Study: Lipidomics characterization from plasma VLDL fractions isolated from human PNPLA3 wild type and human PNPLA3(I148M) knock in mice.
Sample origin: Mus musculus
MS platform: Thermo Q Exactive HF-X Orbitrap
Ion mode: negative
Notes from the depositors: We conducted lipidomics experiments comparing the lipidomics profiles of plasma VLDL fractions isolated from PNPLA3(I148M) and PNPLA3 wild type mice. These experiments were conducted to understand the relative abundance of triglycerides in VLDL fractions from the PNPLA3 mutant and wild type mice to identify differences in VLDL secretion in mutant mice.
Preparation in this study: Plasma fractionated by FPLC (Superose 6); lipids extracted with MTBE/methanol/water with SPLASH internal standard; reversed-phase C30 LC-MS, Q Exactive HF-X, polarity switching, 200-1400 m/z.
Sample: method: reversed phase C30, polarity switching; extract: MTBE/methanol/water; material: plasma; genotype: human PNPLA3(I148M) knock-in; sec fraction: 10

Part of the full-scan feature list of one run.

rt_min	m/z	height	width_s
23.70	570.890	9.1e4	15
23.70	508.894	8.0e4	8
23.70	621.620	7.4e4	7
23.70	297.153	7.4e4	12
23.71	262.075	1.3e5	18
23.71	294.953	9.3e4	19
23.71	649.652	9.2e4	4
23.71	761.776	9.1e4	8
23.71	757.648	8.2e4	18
23.71	538.960	7.8e4	5
23.71	821.797	6.8e4	6
23.73	705.714	1.2e5	27
23.73	265.148	1.2e5	13
23.74	257.940	1.3e5	23
23.74	594.964	1.1e5	8
23.74	378.919	1.1e5	5
23.74	607.605	1.0e5	18
23.74	439.889	9.4e4	9
23.76	613.567	1.5e5	25
23.76	244.107	1.1e5	56
23.76	707.694	1.0e5	8
23.76	325.034	6.7e4	9
23.77	248.731	1.8e5	17
23.77	736.586	1.2e5	78
23.77	522.911	1.1e5	22
23.77	427.157	9.6e4	27
23.77	250.160	9.5e4	24
23.77	920.909	9.2e4	15
23.77	308.916	8.7e4	15
23.77	496.483	8.0e4	4
23.78	269.140	1.4e5	25
23.78	724.875	1.3e5	4
23.78	472.408	1.1e5	27
23.78	246.121	9.7e4	24
23.78	719.730	9.3e4	13
23.80	246.978	1.1e5	17
23.80	854.963	1.1e5	7
23.80	765.734	1.1e5	71
23.80	682.644	1.1e5	10
23.80	727.601	1.1e5	23
23.80	341.159	9.9e4	8
23.80	225.897	9.6e4	21
23.81	780.753	2.1e5	30
23.81	315.104	1.1e5	9
23.81	262.990	1.0e5	28
23.81	204.970	8.1e4	16
23.83	507.208	1.8e5	110
23.83	236.106	1.2e5	108
23.83	677.683	1.1e5	25
23.83	300.976	1.0e5	8
23.84	440.419	1.6e5	17
23.84	201.113	1.1e5	10
23.84	494.971	8.5e4	10
23.84	494.853	7.6e4	6
23.84	212.988	7.1e4	18
23.84	229.108	7.1e4	8
23.86	669.630	1.2e5	64
23.86	572.887	7.2e4	8
23.87	257.126	1.3e5	14
23.87	331.113	1.0e5	34
23.87	429.357	9.8e4	11
23.87	362.876	8.2e4	10
23.87	439.889	6.7e4	4
23.89	241.095	1.4e5	8
23.89	553.503	1.0e5	10
23.89	365.135	9.9e4	10
23.89	239.129	8.2e4	4
23.89	486.952	7.3e4	7
23.90	607.605	9.1e4	24
23.90	649.651	8.1e4	10
23.90	462.323	6.9e4	8
23.92	570.517	1.9e5	52
23.92	557.504	1.9e5	24
23.92	292.090	1.1e5	87
23.93	458.895	9.8e4	38
23.93	213.099	9.3e4	11
23.93	341.159	8.9e4	11
23.93	426.404	7.0e4	11
23.94	798.608	1.7e5	72
23.94	247.795	1.0e5	17
23.94	596.572	7.0e4	9
23.96	1011.870	6.8e4	10
23.97	402.986	1.1e5	10
23.97	641.598	1.1e5	21
23.97	654.612	1.0e5	6
23.97	361.149	1.0e5	18
23.97	276.104	9.7e4	6
23.97	231.049	8.0e4	12
23.99	486.424	2.2e5	37
23.99	494.853	9.5e4	11
23.99	535.935	9.3e4	15
23.99	542.856	8.6e4	7
23.99	568.892	7.5e4	14
24.00	835.813	2.0e5	31
24.00	243.060	1.0e5	39
24.02	554.874	2.1e5	142
24.02	460.892	1.1e5	10
24.02	358.087	1.1e5	38
24.02	394.976	9.8e4	36
24.02	334.997	9.5e4	6
24.02	586.905	8.0e4	8
24.02	200.919	6.8e4	10
24.02	229.131	6.7e4	6
24.02	215.128	6.5e4	5
24.03	496.483	1.2e5	16
24.03	514.922	1.2e5	36
24.03	838.949	1.1e5	8
24.03	697.661	9.2e4	20
24.03	594.964	8.8e4	11
24.05	386.130	1.3e5	24
24.05	544.967	1.1e5	6
24.05	253.089	1.0e5	7
24.05	399.150	9.5e4	8
24.05	294.953	9.3e4	12
24.06	510.883	1.4e5	19
24.06	489.930	1.1e5	8
24.06	470.973	1.1e5	10
24.06	249.213	9.8e4	15
24.06	303.132	7.4e4	6
24.08	264.934	1.3e5	70
24.09	458.393	9.6e4	20
24.09	315.143	6.8e4	10
24.10	378.919	1.2e5	15
24.12	506.873	9.1e4	14
24.13	525.471	1.4e5	89
24.13	230.041	9.7e4	38
24.13	504.878	7.7e4	10
24.15	457.167	9.7e4	10
24.15	204.970	7.5e4	5
24.15	677.683	7.4e4	8
24.16	542.856	1.1e5	10
24.16	247.094	9.8e4	7
24.16	727.601	9.2e4	7
24.16	300.976	8.8e4	16
24.16	239.129	8.6e4	15
24.18	314.109	1.2e5	66
24.18	241.145	9.3e4	10
24.19	249.150	1.5e5	68
24.19	427.157	1.2e5	14
24.19	250.160	1.1e5	20
24.19	277.145	7.0e4	10
24.21	229.109	8.3e4	10
24.21	200.919	7.8e4	20
24.21	524.514	7.2e4	12
24.21	286.116	6.8e4	7
24.22	737.703	1.3e5	68
24.22	595.569	1.2e5	20
24.22	244.107	1.1e5	30
24.22	362.942	9.0e4	7
24.22	301.526	8.6e4	16
24.22	485.162	8.5e4	12
24.22	237.088	6.7e4	4
24.24	247.795	1.0e5	22
24.24	249.023	8.4e4	10
24.24	258.121	8.1e4	12
24.24	384.084	7.1e4	8
24.25	333.939	9.2e4	20
24.25	229.938	8.4e4	10
24.25	578.870	7.3e4	6
24.27	250.981	1.0e5	24
24.27	304.127	8.9e4	9
24.27	231.049	8.2e4	6
24.28	331.113	9.5e4	7
24.28	276.104	8.7e4	9
24.28	317.966	8.7e4	12
24.28	484.446	8.4e4	20
24.28	212.988	6.8e4	10
24.29	208.073	8.0e4	20
24.31	224.959	1.7e5	27
24.31	221.154	9.7e4	42
24.31	838.950	8.7e4	9
24.31	444.974	7.8e4	10
24.32	651.631	1.2e5	21
24.32	369.339	8.7e4	9
24.32	490.859	7.2e4	10
24.34	510.498	1.0e5	18
24.34	204.970	7.1e4	4
24.35	371.902	1.4e5	44
24.35	375.164	1.1e5	40
24.35	201.113	1.0e5	17
24.35	429.357	1.0e5	17
24.35	501.441	8.6e4	17
24.35	570.890	8.4e4	23
24.37	542.856	1.4e5	7
24.37	621.620	1.1e5	12
24.38	641.598	1.3e5	21
24.38	544.967	1.1e5	8
24.38	246.121	8.0e4	10
24.40	344.091	1.3e5	41
24.40	467.948	1.2e5	27
24.40	466.945	1.0e5	5
24.40	607.604	9.1e4	15
24.41	579.574	1.2e5	10
24.41	294.954	9.8e4	7
24.41	401.926	7.9e4	10
24.43	386.130	1.3e5	17
24.44	358.087	1.1e5	18
24.44	384.084	1.0e5	11
24.44	285.968	8.4e4	8
24.45	313.047	1.6e5	44
